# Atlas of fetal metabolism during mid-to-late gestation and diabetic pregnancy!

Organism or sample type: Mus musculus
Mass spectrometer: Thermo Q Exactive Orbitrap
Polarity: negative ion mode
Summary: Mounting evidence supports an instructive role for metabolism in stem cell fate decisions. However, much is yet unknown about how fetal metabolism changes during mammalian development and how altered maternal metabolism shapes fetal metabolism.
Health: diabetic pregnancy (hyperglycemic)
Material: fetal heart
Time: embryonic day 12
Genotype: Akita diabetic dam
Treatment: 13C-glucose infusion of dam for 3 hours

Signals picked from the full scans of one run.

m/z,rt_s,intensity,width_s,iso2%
280.873,899,2.5e4,74,-
336.868,899,2.4e4,128,-
189.958,899,2.1e4,78,-
252.944,899,1.7e4,110,-
167.943,899,1.4e4,138,-
242.914,899,1.4e4,153,-
152.071,899,1.1e4,267,-
156.954,899,1.1e4,128,-
272.019,902,3.0e4,70,-
215.047,902,1.7e4,166,-
224.947,902,1.7e4,84,-
94.969,902,1.6e4,74,-
371.965,902,1.3e4,110,-
185.027,906,2.1e4,46,-
304.861,906,1.8e4,53,-
316.045,906,1.4e4,149,-
238.948,906,1.4e4,149,-
322.871,906,1.3e4,67,-
292.192,906,1.1e4,38,-
180.957,909,1.2e5,135,-
194.952,909,9.7e4,92,-
183.029,909,6.1e4,28,-
165.942,909,2.5e4,173,-
235.904,909,2.0e4,38,-
346.877,909,1.9e4,63,-
231.915,909,1.8e4,92,-
296.882,909,1.3e4,85,-
154.946,913,3.2e4,28,-
235.121,913,1.6e4,291,-
381.203,913,1.6e4,341,-
206.911,913,1.4e4,53,-
328.887,913,1.4e4,67,-
327.985,913,1.2e4,88,-
234.945,916,3.9e4,42,-
206.937,916,2.8e4,91,-
344.853,916,2.7e4,46,-
342.873,916,2.6e4,35,-
114.950,916,2.4e4,274,-
156.951,916,2.1e4,74,-
316.893,916,1.6e4,46,-
220.887,916,1.5e4,39,-
411.958,916,1.5e4,31,-
260.880,916,1.2e4,35,-
337.879,916,1.2e4,38,-
412.986,916,1.1e4,49,-
94.992,920,3.3e5,113,-
262.908,920,9.0e4,49,-
290.029,920,6.1e4,91,-
294.911,920,3.8e4,63,-
184.935,920,2.5e4,24,-
276.901,920,2.4e4,56,-
240.890,920,2.3e4,71,-
280.882,920,2.3e4,42,-
346.845,920,2.2e4,49,-
332.873,920,1.7e4,21,-
181.958,920,1.7e4,92,-
320.891,920,1.6e4,35,-
412.848,920,1.2e4,31,-
222.915,923,2.4e5,84,-
308.882,923,2.5e4,24,-
260.923,923,2.5e4,42,-
146.965,923,2.3e4,45,-
227.915,923,2.1e4,46,-
282.906,923,1.6e4,92,-
326.851,923,1.4e4,21,-
442.831,923,1.3e4,31,-
244.906,927,1.7e5,38,-
246.930,927,1.5e5,49,-
328.879,927,1.5e5,42,-
224.915,927,1.2e5,56,-
264.908,927,9.0e4,45,-
312.011,927,8.0e4,52,-
182.938,927,7.4e4,21,-
306.897,927,6.9e4,45,-
312.902,927,6.6e4,42,-
288.887,927,6.4e4,52,-
288.895,927,3.3e4,81,-
300.916,927,3.1e4,38,-
247.912,927,3.0e4,35,-
286.922,927,2.7e4,35,-
410.824,927,2.5e4,31,-
248.927,927,2.5e4,42,-
426.856,927,2.4e4,31,-
255.900,927,2.1e4,31,-
182.998,927,1.8e4,24,-
280.898,927,1.7e4,18,-
382.865,927,1.4e4,24,-
312.876,927,1.3e4,35,-
386.847,927,1.3e4,42,-
346.854,927,1.3e4,31,-
229.951,927,1.2e4,63,-
548.795,927,1.1e4,18,-
394.850,930,1.2e5,28,-
434.842,930,6.9e4,24,-
352.894,930,6.0e4,34,-
330.880,930,5.4e4,34,-
377.983,930,5.0e4,42,-
418.866,930,4.3e4,17,-
239.929,930,3.3e4,24,-
304.901,930,3.1e4,28,-
